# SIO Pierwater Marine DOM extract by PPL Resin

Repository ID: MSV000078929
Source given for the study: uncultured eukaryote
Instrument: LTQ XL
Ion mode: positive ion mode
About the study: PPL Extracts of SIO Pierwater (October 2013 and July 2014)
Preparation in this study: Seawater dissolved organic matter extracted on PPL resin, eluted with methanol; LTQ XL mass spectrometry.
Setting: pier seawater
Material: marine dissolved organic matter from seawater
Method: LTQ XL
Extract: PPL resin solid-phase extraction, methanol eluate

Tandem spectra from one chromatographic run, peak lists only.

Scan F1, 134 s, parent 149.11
91.1064, 2; 93.0602, 25; 103.1125, 3; 105.0687, 9; 107.0546, 29; 119.0507, 14;
121.1102, 100; 131.1018, 17; 133.1065, 1; 134.1027, 1

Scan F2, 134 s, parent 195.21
107.0869, 6; 111.1439, 4; 121.1372, 13; 125.1229, 5; 131.1331, 3; 133.0808, 8;
135.1492, 78; 139.0460, 12; 151.0855, 13; 152.1183, 9; 153.0547, 46; 159.1854, 7;
163.0411, 99; 165.2009, 5; 167.1918, 45; 177.0929, 100; 178.0464, 15; 180.1805, 9

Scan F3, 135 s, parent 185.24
107.1297, 5; 110.9380, 10; 123.1248, 2; 125.1103, 27; 129.1033, 7; 135.0706, 7;
139.1420, 4; 142.0596, 4; 143.1693, 13; 148.9927, 11; 153.0608, 100; 157.0333, 56;
167.1782, 50; 168.0939, 4; 169.1909, 2; 170.1812, 16; 171.1552, 3; 176.1977, 4

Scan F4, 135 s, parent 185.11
97.0028, 2; 107.1050, 3; 109.0937, 2; 111.0135, 7; 121.0547, 4; 125.0901, 23;
127.1190, 3; 129.0128, 6; 135.0903, 5; 139.0433, 6; 142.0915, 2; 143.1785, 15;
149.1011, 7; 153.0598, 100; 157.1320, 34; 167.1231, 46; 168.1840, 4; 170.1955, 9

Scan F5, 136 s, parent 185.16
97.0749, 3; 107.0099, 4; 111.0791, 10; 115.1285, 4; 121.1475, 4; 125.0343, 24;
129.0836, 9; 134.9655, 7; 139.1730, 6; 141.0388, 3; 143.1345, 15; 149.1451, 7;
153.0244, 100; 155.0916, 4; 157.1345, 41; 167.0413, 61; 169.1445, 3; 170.1319, 6

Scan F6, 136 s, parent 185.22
83.0651, 2; 99.0516, 2; 107.0484, 4; 109.0836, 2; 111.1252, 8; 121.1287, 3;
125.1535, 24; 129.1206, 6; 135.1145, 4; 139.0546, 7; 141.0221, 4; 143.1231, 10;
149.0162, 9; 153.0410, 100; 157.1637, 31; 167.0417, 54; 168.1847, 4; 170.0618, 9

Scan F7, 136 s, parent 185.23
93.0762, 3; 107.1438, 5; 109.0501, 3; 111.1152, 10; 121.0479, 3; 125.1028, 25;
127.1028, 3; 129.0751, 8; 135.0510, 7; 139.1018, 8; 141.1383, 4; 143.0733, 9;
149.1704, 5; 153.0708, 100; 157.1086, 38; 167.0893, 45; 168.1120, 3; 170.1758, 11

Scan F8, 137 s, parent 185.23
85.0874, 6; 87.0709, 3; 107.1166, 7; 111.0243, 4; 121.1591, 3; 125.1176, 32;
129.0816, 10; 135.0560, 6; 139.0830, 7; 141.1776, 3; 142.0553, 4; 143.1103, 18;
149.1447, 3; 153.0129, 100; 156.0307, 4; 157.0808, 65; 167.1146, 62; 170.1868, 11

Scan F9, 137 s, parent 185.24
97.0731, 4; 111.1242, 7; 115.0518, 2; 121.0825, 2; 123.0609, 2; 125.0369, 32;
129.0757, 3; 135.1091, 5; 139.1196, 10; 141.1617, 3; 142.1079, 6; 143.1228, 14;
149.1244, 6; 153.1201, 100; 155.1317, 2; 157.1254, 47; 167.0487, 61; 168.0336, 4

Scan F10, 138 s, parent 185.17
83.0248, 3; 107.0713, 4; 111.1156, 9; 113.1407, 2; 121.0209, 4; 125.0443, 28;
129.0830, 6; 135.0904, 11; 136.0952, 2; 139.1300, 9; 143.1653, 13; 149.1974, 7;
153.0903, 100; 155.1486, 3; 157.1027, 41; 167.0303, 54; 170.1082, 10; 171.0795, 2

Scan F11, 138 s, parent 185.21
97.1326, 3; 107.0956, 4; 111.0233, 10; 115.0969, 2; 125.1115, 28; 127.0820, 2;
129.0243, 8; 135.0313, 8; 139.1163, 7; 149.1543, 7; 153.1552, 100; 155.1948, 5;
157.1793, 38; 158.1216, 2; 167.1544, 64; 168.1497, 4; 171.1727, 2; 185.2064, 5

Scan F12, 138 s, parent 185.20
72.9106, 1; 84.9723, 1; 92.9508, 2; 109.0737, 3; 111.0218, 9; 121.1139, 3;
125.1375, 28; 128.9370, 3; 135.1033, 8; 139.1453, 7; 143.1421, 11; 149.1875, 6;
153.1467, 100; 157.1741, 33; 167.1470, 61; 168.1251, 1; 170.1300, 8; 171.1233, 2

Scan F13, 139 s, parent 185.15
58.0197, 4; 79.0793, 4; 80.9043, 5; 125.1313, 52; 135.0891, 36; 141.1016, 18;
143.0922, 10; 150.1529, 3; 152.9825, 100; 155.1429, 3; 157.1245, 92; 167.1269, 63;
170.1644, 46; 171.1114, 17

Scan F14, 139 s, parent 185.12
97.1162, 4; 107.0308, 3; 111.0233, 6; 121.0818, 3; 125.1590, 19; 129.0169, 5;
135.0337, 9; 139.0893, 8; 141.0126, 3; 142.0799, 2; 143.1203, 15; 149.0186, 8;
149.8791, 2; 153.0421, 100; 157.1627, 43; 167.1049, 60; 168.1390, 3; 170.0842, 8

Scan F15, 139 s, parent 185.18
97.1147, 8; 101.0363, 2; 107.0571, 3; 121.0837, 3; 125.0720, 30; 129.1449, 7;
135.1219, 8; 139.1212, 9; 141.1240, 2; 143.1700, 15; 149.0957, 10; 153.1236, 100;
155.1648, 3; 157.1297, 45; 167.1309, 64; 168.0705, 3; 169.1522, 2; 170.0976, 10

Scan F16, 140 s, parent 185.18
97.0973, 4; 107.0285, 4; 110.9352, 6; 115.0049, 2; 121.1192, 3; 125.1549, 30;
126.9844, 2; 129.1391, 8; 135.1205, 8; 139.1615, 8; 143.1151, 14; 149.1586, 6;
153.0047, 100; 157.0965, 44; 167.0693, 59; 169.1983, 2; 170.0910, 13; 175.9311, 2

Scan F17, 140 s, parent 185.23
95.1030, 2; 97.0612, 4; 109.1053, 3; 111.0971, 8; 114.9370, 2; 129.0966, 4;
135.0964, 8; 139.1051, 6; 142.0990, 4; 143.1024, 17; 149.0897, 9; 153.1202, 100;
157.1490, 28; 167.1341, 53; 168.1473, 5; 169.0778, 2; 170.1138, 13; 171.2169, 3

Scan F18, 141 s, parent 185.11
83.0952, 3; 85.0758, 3; 97.0368, 6; 109.0033, 3; 114.0406, 3; 121.0549, 3;
125.0697, 28; 127.1543, 5; 128.9668, 5; 134.9681, 13; 139.1632, 10; 143.0773, 14;
148.9120, 6; 153.1609, 100; 156.9958, 72; 167.0990, 67; 170.1946, 8; 176.2005, 4

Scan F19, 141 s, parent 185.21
87.0840, 2; 93.0012, 1; 95.0688, 2; 97.0950, 2; 107.0139, 6; 111.1018, 5;
121.0053, 5; 125.0303, 28; 126.0587, 4; 129.0945, 3; 135.0679, 8; 139.0959, 7;
149.1427, 6; 153.0363, 100; 154.0035, 2; 157.0439, 41; 167.1307, 67; 168.1533, 2

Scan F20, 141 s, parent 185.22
85.0800, 3; 96.9629, 6; 107.1337, 2; 109.1498, 2; 111.0341, 13; 119.0918, 2;
126.9627, 2; 129.1251, 7; 131.0461, 2; 143.0050, 14; 144.0936, 3; 148.1285, 2;
149.0718, 4; 153.1341, 100; 157.0913, 56; 167.0666, 64; 170.1729, 17; 171.0967, 5

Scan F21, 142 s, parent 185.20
111.0019, 6; 126.9727, 6; 129.0882, 29; 135.0649, 16; 141.0232, 8; 142.1572, 10;
143.1247, 21; 147.0502, 5; 149.0894, 4; 150.0469, 7; 153.0427, 100; 155.0710, 5;
158.0070, 10; 164.2037, 11; 167.1415, 44; 168.1875, 13; 170.1545, 26; 171.0660, 12

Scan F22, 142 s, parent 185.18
97.1099, 2; 109.0669, 2; 111.1050, 6; 115.1099, 2; 121.1530, 4; 125.1113, 24;
127.0383, 2; 129.1342, 6; 135.0532, 4; 139.0776, 8; 140.9945, 3; 143.0187, 10;
149.1159, 4; 153.0690, 100; 157.0544, 42; 167.1315, 56; 169.2199, 2; 170.1651, 10

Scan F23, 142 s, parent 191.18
105.1364, 4; 107.1158, 4; 110.9800, 5; 117.0948, 6; 119.0932, 4; 121.1237, 9;
131.1640, 26; 133.1403, 6; 135.1531, 12; 145.1225, 15; 147.0040, 50; 149.1552, 26;
159.1598, 26; 161.1202, 6; 163.0885, 52; 173.1028, 100; 174.0760, 5; 176.1322, 6

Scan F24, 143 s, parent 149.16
81.1014, 4; 91.0938, 5; 93.1018, 13; 103.1193, 3; 105.0725, 7; 107.0709, 26;
121.1093, 100; 121.8399, 1; 131.1585, 34

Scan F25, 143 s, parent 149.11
69.0266, 1; 79.0546, 2; 91.0566, 3; 94.9737, 1; 107.0687, 22; 117.0933, 4;
118.9809, 9; 121.0470, 100; 131.1400, 22; 132.1178, 4; 132.9966, 1; 134.0824, 2

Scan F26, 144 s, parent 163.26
90.9088, 3; 93.1044, 5; 97.0480, 2; 102.1201, 2; 103.0416, 3; 105.0034, 25;
107.0687, 35; 118.9550, 6; 120.0562, 2; 121.0549, 38; 131.0620, 7; 133.1136, 23;
135.1475, 100; 136.1292, 2; 146.0801, 3; 147.0982, 2; 148.1882, 3

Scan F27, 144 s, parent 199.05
125.1137, 11; 128.9888, 5; 139.0570, 40; 141.0773, 5; 143.0694, 16; 149.0440, 5;
153.1477, 8; 156.1016, 5; 157.1457, 43; 163.0734, 18; 167.1600, 71; 170.1967, 9;
171.1900, 94; 181.0433, 100; 182.1466, 11; 184.1492, 20; 186.8422, 3; 190.0558, 8

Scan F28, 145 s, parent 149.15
78.9968, 4; 83.0426, 1; 93.0471, 21; 103.0938, 3; 105.1185, 11; 107.1007, 34;
116.9279, 2; 119.0519, 6; 121.0356, 100; 131.0816, 22; 131.8296, 2

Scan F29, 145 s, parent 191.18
105.0737, 2; 111.0864, 6; 117.1115, 3; 119.0760, 3; 121.1288, 6; 131.1661, 20;
133.1526, 3; 135.0971, 12; 145.1837, 10; 147.0332, 43; 148.1831, 2; 149.1342, 23;
159.0442, 21; 161.1535, 3; 163.0928, 38; 173.0959, 100; 174.0891, 4; 176.1055, 6

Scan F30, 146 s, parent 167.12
55.0356, 2; 67.0348, 3; 91.0222, 3; 94.9896, 6; 96.9588, 5; 107.0895, 33;
108.9053, 8; 111.0994, 11; 121.1120, 25; 122.1508, 3; 123.1229, 29; 124.0566, 4;
125.1190, 32; 135.1237, 42; 137.1732, 4; 139.1442, 100; 149.1330, 81; 153.0033, 5

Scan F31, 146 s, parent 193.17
105.0649, 7; 109.1444, 5; 119.1469, 14; 121.1639, 5; 125.0961, 7; 131.1429, 17;
133.0224, 44; 135.1076, 6; 137.1583, 19; 147.1761, 18; 149.0400, 27; 151.0838, 33;
161.0216, 78; 163.0986, 5; 165.0992, 56; 175.0581, 100; 176.0814, 10; 178.1543, 10

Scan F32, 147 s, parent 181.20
93.0425, 4; 95.0829, 3; 107.0640, 6; 109.0966, 4; 111.0900, 6; 121.0449, 39;
123.1097, 11; 125.1351, 10; 135.1576, 26; 137.1636, 7; 139.0684, 22; 149.0086, 78;
151.1387, 2; 153.1119, 27; 163.0176, 100; 164.1195, 5; 166.1359, 3; 181.2034, 2

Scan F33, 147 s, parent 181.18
93.0480, 3; 95.1301, 4; 107.0452, 9; 109.1275, 3; 111.1167, 6; 121.1465, 32;
123.0642, 13; 125.1428, 11; 138.1299, 3; 139.1660, 23; 145.1413, 3; 149.0354, 81;
150.0787, 2; 151.1286, 1; 153.1262, 29; 163.1197, 100; 164.1377, 6; 166.1937, 4

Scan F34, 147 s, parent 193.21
105.0449, 5; 109.0895, 6; 119.1544, 13; 120.0054, 4; 121.0759, 5; 123.0938, 5;
131.1279, 14; 133.0545, 47; 135.0263, 8; 137.1461, 25; 147.1557, 18; 148.9878, 32;
151.1445, 29; 161.0533, 80; 165.1884, 59; 175.0335, 100; 176.1794, 11; 178.1635, 5

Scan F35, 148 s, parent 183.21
87.0231, 4; 95.0987, 4; 105.0800, 3; 109.0406, 13; 121.1290, 3; 123.0340, 37;
125.0431, 6; 127.0928, 11; 133.0989, 3; 137.1665, 10; 139.1594, 6; 140.9026, 14;
146.9198, 4; 151.0554, 100; 153.1246, 3; 155.0629, 39; 165.1877, 57; 168.1279, 9

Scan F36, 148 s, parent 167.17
85.1131, 4; 93.1128, 12; 95.0099, 3; 106.1389, 4; 107.1091, 62; 109.0775, 3;
110.9978, 23; 120.9974, 18; 123.0970, 22; 125.1216, 66; 135.1433, 85; 137.0504, 8;
139.0914, 90; 140.0955, 2; 149.1685, 100; 150.1150, 8; 152.0002, 11; 159.9606, 30

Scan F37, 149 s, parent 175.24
81.0981, 4; 98.9836, 2; 105.0643, 6; 115.0121, 5; 117.1361, 3; 119.1360, 31;
129.1451, 9; 130.0807, 9; 133.1476, 37; 141.9331, 5; 143.1243, 10; 144.0743, 2;
145.0889, 6; 147.1453, 100; 148.1520, 6; 157.0650, 52; 158.1110, 7; 160.1734, 22

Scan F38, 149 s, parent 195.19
95.0652, 5; 111.1105, 5; 121.1292, 13; 123.1056, 6; 135.0340, 59; 136.0565, 4;
137.1376, 4; 138.0495, 4; 139.1362, 10; 149.0937, 19; 151.0427, 15; 153.1511, 36;
159.1649, 6; 163.1323, 83; 167.1419, 39; 177.0958, 100; 178.1558, 12; 180.1410, 9

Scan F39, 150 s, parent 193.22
105.0599, 5; 119.0114, 15; 119.9787, 6; 121.1361, 7; 123.1416, 7; 125.0684, 6;
131.0396, 14; 133.1080, 46; 135.0242, 8; 137.1070, 25; 147.1264, 19; 149.0093, 27;
151.0842, 28; 161.1418, 71; 165.0909, 51; 175.0451, 100; 176.0775, 7; 178.1511, 7

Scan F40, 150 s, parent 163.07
81.0711, 5; 83.1136, 1; 91.0684, 6; 92.8858, 7; 95.0070, 1; 103.0581, 2;
105.0771, 21; 107.1240, 25; 108.0695, 2; 117.1551, 13; 119.1024, 7; 120.1021, 2;
121.0273, 38; 131.1314, 16; 132.9935, 29; 135.1474, 100; 145.0128, 47; 148.1184, 3

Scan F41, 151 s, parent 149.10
93.1234, 13; 105.0099, 3; 107.0183, 18; 117.1055, 5; 119.0003, 4; 121.1351, 100;
131.0937, 28; 132.0653, 2; 133.1666, 4; 134.1281, 5

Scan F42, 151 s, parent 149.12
55.0640, 2; 69.0443, 2; 73.9937, 1; 93.0984, 20; 102.9771, 2; 107.0749, 23;
111.0355, 2; 117.0207, 3; 121.1318, 100; 122.1389, 1; 131.1269, 32; 133.9557, 5

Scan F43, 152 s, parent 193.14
97.0960, 5; 109.0759, 6; 119.0678, 16; 121.1487, 6; 125.1016, 8; 131.0582, 17;
133.0133, 46; 135.1503, 8; 137.0194, 21; 147.1947, 15; 149.0386, 27; 151.0688, 31;
156.9728, 5; 161.1102, 81; 165.1321, 58; 175.0700, 100; 176.1889, 7; 178.0878, 9

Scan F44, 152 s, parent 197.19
107.0965, 3; 109.0258, 6; 119.1420, 7; 121.1454, 3; 123.1018, 16; 135.0950, 21;
137.0351, 37; 138.9954, 20; 141.1094, 9; 147.0270, 4; 151.1563, 11; 153.1275, 4;
155.0750, 13; 161.1389, 10; 165.1086, 90; 169.1477, 29; 179.0553, 100; 180.0511, 7

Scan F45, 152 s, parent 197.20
109.0791, 4; 119.0364, 5; 121.1010, 3; 123.1046, 13; 133.0723, 5; 135.0761, 19;
137.1320, 37; 139.0432, 20; 141.0271, 5; 147.0774, 4; 151.0726, 13; 155.1325, 14;
161.0948, 10; 165.1346, 80; 169.1020, 23; 179.0691, 100; 180.1083, 6; 182.1853, 6

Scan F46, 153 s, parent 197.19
95.0072, 4; 109.1276, 8; 119.1127, 4; 123.1440, 19; 135.0552, 24; 137.0331, 42;
139.0337, 18; 141.1240, 7; 147.0445, 3; 151.1467, 9; 155.0496, 12; 161.0554, 9;
165.0522, 100; 167.0981, 4; 169.1268, 34; 179.0795, 91; 180.0700, 6; 182.0482, 9

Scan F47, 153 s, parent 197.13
109.1466, 5; 113.1472, 3; 119.1239, 4; 123.0173, 17; 125.0245, 3; 137.0683, 43;
139.1059, 18; 147.1300, 7; 151.1454, 10; 155.1593, 17; 156.1571, 3; 161.1048, 8;
165.0222, 82; 167.0142, 5; 169.1160, 36; 178.0982, 5; 179.1790, 100; 182.0348, 14

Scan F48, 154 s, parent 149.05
66.9346, 2; 73.0034, 1; 73.9965, 3; 93.1199, 18; 105.0188, 12; 107.1238, 39;
112.8989, 1; 117.1174, 6; 119.0358, 5; 121.1155, 100; 131.0436, 33

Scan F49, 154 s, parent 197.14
107.0584, 6; 119.0395, 5; 123.0691, 10; 135.1627, 14; 137.1280, 47; 139.0484, 19;
141.0289, 14; 151.1811, 9; 154.1739, 7; 155.1694, 18; 161.1135, 11; 165.0826, 80;
167.1556, 6; 169.1672, 46; 178.0614, 5; 179.0788, 100; 180.0873, 11; 182.1283, 21

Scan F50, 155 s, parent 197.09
109.1310, 7; 119.1287, 5; 121.1183, 4; 123.0632, 20; 135.0949, 18; 137.1587, 41;
139.0414, 19; 141.1480, 6; 151.1730, 12; 153.0809, 4; 155.1207, 15; 161.1822, 10;
164.0827, 4; 165.0339, 89; 169.0794, 31; 179.0318, 100; 180.0234, 5; 182.1364, 7

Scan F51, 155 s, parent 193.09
105.0359, 6; 109.1439, 9; 119.0682, 21; 120.0934, 6; 121.0943, 7; 123.0885, 7;
131.0636, 15; 133.1068, 50; 135.0758, 9; 137.0795, 27; 147.1832, 16; 148.9343, 28;
151.1622, 34; 161.0806, 83; 165.0319, 60; 175.0375, 100; 176.1026, 13; 178.1593, 10

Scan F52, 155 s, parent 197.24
93.1202, 2; 107.1344, 4; 119.1507, 5; 123.1050, 19; 127.1446, 3; 135.0910, 25;
137.0869, 37; 139.1222, 25; 141.1606, 3; 147.0706, 3; 151.1736, 11; 155.1614, 14;
161.1491, 12; 165.0663, 78; 167.1888, 2; 169.0566, 33; 179.0933, 100; 181.9993, 11

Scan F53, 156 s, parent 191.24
107.1405, 6; 119.1565, 4; 121.1246, 10; 131.1273, 27; 133.1398, 4; 135.1471, 22;
145.1359, 15; 147.0042, 35; 147.9678, 4; 149.1472, 25; 155.1103, 4; 159.1140, 39;
161.1529, 7; 163.1955, 54; 164.1553, 4; 173.0319, 100; 174.0697, 11; 176.1792, 7

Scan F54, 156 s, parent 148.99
80.9123, 3; 91.0684, 1; 93.0069, 20; 107.1037, 23; 108.0139, 1; 116.0679, 2;
117.0844, 3; 118.9856, 5; 119.9399, 6; 121.0449, 100; 131.1316, 18

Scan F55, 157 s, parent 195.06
107.0808, 8; 121.1459, 11; 125.0907, 8; 133.0497, 9; 135.1161, 59; 137.1145, 12;
139.1643, 13; 149.1927, 17; 151.0950, 18; 153.0847, 41; 159.1350, 4; 162.0908, 11;
163.0653, 88; 165.2104, 6; 167.1332, 41; 177.0869, 100; 178.0975, 9; 180.1589, 7

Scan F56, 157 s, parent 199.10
124.9981, 6; 131.1737, 5; 139.0088, 15; 141.1310, 6; 143.1277, 12; 149.1842, 5;
153.0151, 6; 155.1671, 10; 156.1272, 7; 157.1455, 46; 163.0782, 5; 164.1353, 5;
166.9919, 57; 169.0914, 7; 170.0621, 7; 171.0835, 100; 181.1497, 56; 184.1071, 28

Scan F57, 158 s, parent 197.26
109.0017, 6; 119.0980, 5; 123.1604, 19; 125.0070, 4; 135.1657, 21; 137.0960, 40;
138.9860, 30; 141.0894, 14; 151.1178, 15; 153.1993, 9; 155.1512, 18; 161.0735, 11;
165.1109, 82; 167.0615, 7; 169.1193, 40; 179.1402, 100; 180.1595, 13; 182.0797, 14

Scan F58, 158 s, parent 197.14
109.0336, 8; 121.1274, 5; 123.0886, 21; 133.1343, 5; 137.1431, 39; 139.1120, 21;
141.1761, 5; 147.1345, 4; 151.1848, 14; 153.1802, 5; 155.1450, 10; 161.1627, 12;
165.0571, 88; 169.0589, 40; 179.0958, 100; 180.1138, 8; 182.1161, 8; 187.8332, 3

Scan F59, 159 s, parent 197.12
95.0838, 2; 109.1338, 5; 119.1317, 8; 127.1660, 2; 137.1199, 36; 138.0803, 4;
139.1353, 16; 151.1732, 8; 155.1986, 11; 161.1687, 9; 165.0465, 76; 167.0715, 2;
169.1481, 25; 179.1501, 100; 180.1975, 6; 182.1620, 7; 183.0689, 3; 188.1110, 3

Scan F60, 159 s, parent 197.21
109.0223, 8; 119.1064, 4; 121.0683, 4; 123.1211, 21; 135.0801, 20; 137.0840, 40;
139.1085, 19; 141.1261, 6; 151.1372, 11; 153.0708, 5; 154.0743, 5; 155.0617, 16;
161.1798, 10; 165.0718, 88; 169.0288, 39; 179.1356, 100; 180.2202, 5; 182.1072, 13

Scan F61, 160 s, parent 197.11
109.0721, 7; 125.0222, 5; 127.0782, 4; 135.1359, 25; 137.1511, 36; 139.0480, 23;
141.0349, 8; 151.1196, 10; 153.0884, 4; 155.0558, 17; 161.1584, 7; 165.1124, 76;
167.0662, 6; 169.1297, 37; 179.0528, 100; 180.1793, 5; 181.1767, 5; 182.1284, 11

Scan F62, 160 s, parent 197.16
95.1255, 3; 109.0931, 11; 119.1065, 7; 123.0879, 12; 133.0923, 4; 137.1492, 47;
137.9298, 3; 139.1064, 30; 147.1456, 8; 151.1205, 20; 153.1725, 4; 155.1531, 24;
161.1182, 11; 165.1357, 100; 169.1833, 41; 179.1777, 97; 180.1681, 5; 182.1716, 17

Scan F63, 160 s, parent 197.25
95.0022, 4; 109.0911, 5; 119.1350, 6; 123.0810, 23; 133.0806, 3; 135.1597, 19;
137.0353, 37; 139.0600, 20; 141.0570, 5; 147.1700, 3; 155.0630, 13; 161.1599, 9;
165.1219, 100; 169.1161, 29; 179.1584, 99; 180.1962, 5; 182.0422, 7; 183.1389, 3

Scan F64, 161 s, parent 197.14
107.0477, 5; 109.0879, 7; 123.1328, 19; 127.0957, 3; 135.0867, 19; 137.1449, 40;
139.1557, 27; 141.1034, 10; 147.0975, 5; 153.1689, 6; 155.1355, 13; 161.1002, 13;
165.0692, 87; 167.1758, 6; 169.1310, 62; 179.1146, 100; 182.1738, 16; 183.0359, 3

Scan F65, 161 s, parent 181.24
81.1049, 1; 83.0956, 1; 95.0171, 2; 107.0650, 7; 111.1262, 4; 121.0893, 33;
123.1365, 9; 135.1612, 20; 137.0569, 6; 138.1642, 2; 139.0702, 20; 149.0936, 76;
151.0600, 2; 153.1320, 25; 163.0872, 100; 164.1709, 6; 166.0735, 3

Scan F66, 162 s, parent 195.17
89.0886, 5; 107.1218, 8; 121.0765, 14; 123.1109, 5; 125.0778, 11; 135.1276, 61;
137.0871, 12; 139.1345, 12; 149.1368, 21; 151.0962, 12; 153.1777, 39; 159.1710, 10;
163.1450, 100; 165.2079, 6; 167.0712, 49; 177.1544, 95; 178.1943, 12; 180.1721, 6

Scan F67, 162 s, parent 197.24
109.1070, 5; 119.1090, 6; 123.1226, 13; 133.1342, 5; 135.0959, 23; 137.1256, 38;
138.9935, 23; 140.9972, 4; 151.0883, 14; 153.1906, 5; 155.0737, 18; 161.1553, 8;
165.0229, 89; 167.0758, 5; 169.0474, 35; 179.0638, 100; 180.0714, 6; 182.1887, 10

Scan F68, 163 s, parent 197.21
95.0837, 4; 109.0293, 7; 119.1395, 7; 121.0584, 3; 123.0542, 20; 124.9673, 3;
127.0084, 4; 137.0823, 42; 139.0689, 22; 141.0830, 9; 151.1172, 13; 153.1911, 6;
155.1134, 17; 161.0686, 10; 165.0309, 89; 169.1602, 30; 179.0991, 100; 180.1674, 12

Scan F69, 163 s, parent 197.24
107.1310, 4; 123.1217, 23; 127.1719, 4; 133.1402, 5; 135.0862, 28; 137.0684, 41;
139.0721, 23; 141.1271, 10; 151.0809, 11; 153.1038, 4; 155.1581, 17; 161.1325, 11;
165.1029, 100; 167.1383, 4; 169.0806, 35; 179.1938, 97; 180.1379, 8; 182.1190, 7

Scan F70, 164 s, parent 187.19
103.1032, 4; 105.0942, 3; 123.0861, 2; 127.1332, 11; 130.1440, 2; 131.0828, 8;
137.0846, 2; 143.1584, 6; 144.1492, 2; 145.1617, 25; 155.1117, 100; 157.1856, 3;
159.0582, 66; 160.0118, 3; 169.1178, 30; 170.1124, 7; 172.1243, 11; 187.1930, 5

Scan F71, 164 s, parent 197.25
107.1442, 5; 109.1296, 6; 119.1003, 9; 123.0765, 16; 133.0725, 4; 137.0307, 44;
139.1071, 21; 141.0091, 8; 151.1002, 13; 153.1788, 5; 165.1380, 89; 167.1399, 7;
169.1623, 41; 170.0659, 4; 179.1168, 100; 181.1937, 4; 182.0718, 22; 183.1801, 7

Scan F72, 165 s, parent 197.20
109.1474, 9; 119.1391, 5; 123.1396, 23; 133.1394, 4; 135.1071, 24; 137.1407, 40;
139.0770, 18; 141.1114, 8; 151.1111, 11; 153.1598, 4; 155.0759, 12; 161.1231, 11;
165.0558, 94; 167.1678, 3; 169.1092, 27; 179.1470, 100; 180.1996, 7; 182.1679, 7

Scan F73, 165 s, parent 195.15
107.1063, 7; 121.1229, 15; 125.1414, 7; 133.1604, 5; 135.0688, 72; 138.8198, 15;
149.1177, 23; 151.0934, 15; 152.1469, 5; 153.1061, 33; 163.0603, 93; 165.0934, 5;
167.1508, 55; 177.0734, 100; 178.0419, 8; 180.2289, 13; 181.1420, 4; 186.1680, 5

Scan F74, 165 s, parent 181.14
93.0308, 3; 95.1186, 3; 107.1148, 8; 109.0852, 3; 111.0428, 5; 121.0418, 40;
123.1344, 12; 125.0992, 9; 135.0702, 25; 137.1428, 5; 139.1698, 19; 145.1246, 5;
149.0918, 78; 151.1788, 3; 153.1225, 27; 163.0846, 100; 164.0834, 8; 166.1488, 2
